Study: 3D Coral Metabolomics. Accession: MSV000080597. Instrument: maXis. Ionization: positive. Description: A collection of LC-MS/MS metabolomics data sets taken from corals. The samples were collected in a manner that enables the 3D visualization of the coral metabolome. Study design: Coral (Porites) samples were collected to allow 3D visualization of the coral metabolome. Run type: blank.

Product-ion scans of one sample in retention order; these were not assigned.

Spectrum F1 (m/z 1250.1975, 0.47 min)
329.196(1.000), 943.992(0.500), 945.003(0.371), 330.197(0.240), 331.203(0.114), 945.995(0.085), 365.204(0.083), 791.176(0.082), 136.035(0.079), 702.105(0.079), 343.945(0.074), 1186.766(0.074), 297.162(0.072), 328.064(0.072), 947.896(0.047)

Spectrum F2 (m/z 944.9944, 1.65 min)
944.993(1.000), 181.085(0.333), 452.863(0.333), 229.068(0.323), 768.087(0.288), 803.739(0.278), 754.638(0.258), 704.477(0.252), 808.949(0.247), 140.066(0.242), 267.126(0.227), 384.888(0.222), 772.959(0.222), 799.164(0.222), 408.868(0.217), 338.120(0.212), 112.894(0.202), 107.967(0.187)

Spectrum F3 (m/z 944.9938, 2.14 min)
945.001(1.000), 785.066(0.545), 611.480(0.472), 640.704(0.423), 933.624(0.398), 832.708(0.390), 606.770(0.374), 658.742(0.366), 329.188(0.333), 127.038(0.317), 756.819(0.317), 790.751(0.317), 923.291(0.317), 365.101(0.309), 523.124(0.293), 450.907(0.276), 681.905(0.268), 755.813(0.268)

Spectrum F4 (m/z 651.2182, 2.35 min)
337.103(1.000), 338.115(0.229), 567.198(0.103), 429.142(0.100), 65.993(0.096), 180.981(0.094), 572.123(0.085), 82.946(0.084), 268.942(0.078), 616.795(0.075), 120.888(0.072), 462.021(0.072), 522.197(0.072), 562.917(0.072), 184.048(0.070), 163.038(0.069), 203.948(0.064), 194.006(0.061)

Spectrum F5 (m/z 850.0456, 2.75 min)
807.996(1.000), 809.011(0.233), 399.008(0.204), 268.111(0.201), 647.986(0.166), 414.288(0.160), 675.970(0.160), 412.841(0.146), 596.803(0.143), 668.759(0.143), 715.058(0.137), 532.927(0.131), 813.201(0.131), 476.888(0.128), 709.848(0.128), 534.249(0.125), 135.001(0.122), 669.695(0.122)

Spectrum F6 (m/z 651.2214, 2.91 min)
337.106(1.000), 338.107(0.589), 371.070(0.165), 561.084(0.151), 339.122(0.145), 354.113(0.140), 300.995(0.135), 355.083(0.135), 84.961(0.131), 475.842(0.131), 550.209(0.131), 566.867(0.126), 400.913(0.124), 428.904(0.122), 553.997(0.117), 570.783(0.117), 176.195(0.108), 234.985(0.106)

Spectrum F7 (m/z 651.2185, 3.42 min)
337.106(1.000), 338.105(0.230), 303.978(0.131), 203.052(0.112), 210.957(0.107), 435.067(0.101), 175.038(0.095), 471.028(0.095), 338.163(0.094), 270.934(0.092), 416.183(0.089), 207.018(0.087), 339.101(0.087), 485.898(0.087), 506.992(0.087), 519.013(0.083), 324.018(0.078), 530.886(0.078)

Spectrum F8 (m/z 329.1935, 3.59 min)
149.062(1.000), 105.036(0.456), 149.083(0.202), 121.072(0.170), 117.137(0.143), 116.005(0.141), 159.017(0.139), 176.039(0.139), 79.056(0.134), 197.012(0.134), 240.977(0.124), 191.008(0.120), 174.901(0.113), 270.100(0.109), 235.927(0.107), 140.999(0.103), 157.053(0.103), 220.914(0.101)

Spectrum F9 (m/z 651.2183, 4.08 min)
337.106(1.000), 338.108(0.182), 529.975(0.121), 365.147(0.117), 226.985(0.114), 517.149(0.108), 482.967(0.106), 156.041(0.104), 205.014(0.103), 462.072(0.103), 634.045(0.103), 347.034(0.099), 397.889(0.096), 339.110(0.092), 337.147(0.090), 380.952(0.090), 254.967(0.086), 95.083(0.081)

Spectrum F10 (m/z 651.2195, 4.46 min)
337.104(1.000), 338.107(0.304), 337.140(0.110), 430.090(0.103), 294.980(0.102), 339.177(0.102), 385.310(0.102), 284.992(0.100), 428.953(0.100), 454.879(0.098), 124.040(0.095), 401.291(0.095), 381.224(0.091), 464.965(0.091), 553.244(0.091), 574.932(0.091), 356.887(0.088), 488.729(0.088)

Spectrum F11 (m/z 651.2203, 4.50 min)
337.104(1.000), 338.109(0.355), 407.013(0.133), 135.047(0.124), 437.854(0.122), 172.048(0.109), 236.783(0.109), 336.966(0.109), 366.938(0.106), 153.058(0.101), 323.160(0.101), 377.017(0.101), 331.225(0.097), 337.017(0.097), 338.961(0.097), 526.823(0.097), 513.102(0.092), 400.952(0.090)

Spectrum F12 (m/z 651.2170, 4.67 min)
337.107(1.000), 338.106(0.327), 161.016(0.162), 259.158(0.160), 490.920(0.146), 555.050(0.140), 135.004(0.137), 204.937(0.126), 427.029(0.117), 564.121(0.117), 98.912(0.110), 126.052(0.110), 520.759(0.108), 453.113(0.106), 578.708(0.106), 60.024(0.104), 318.198(0.104), 395.842(0.104)
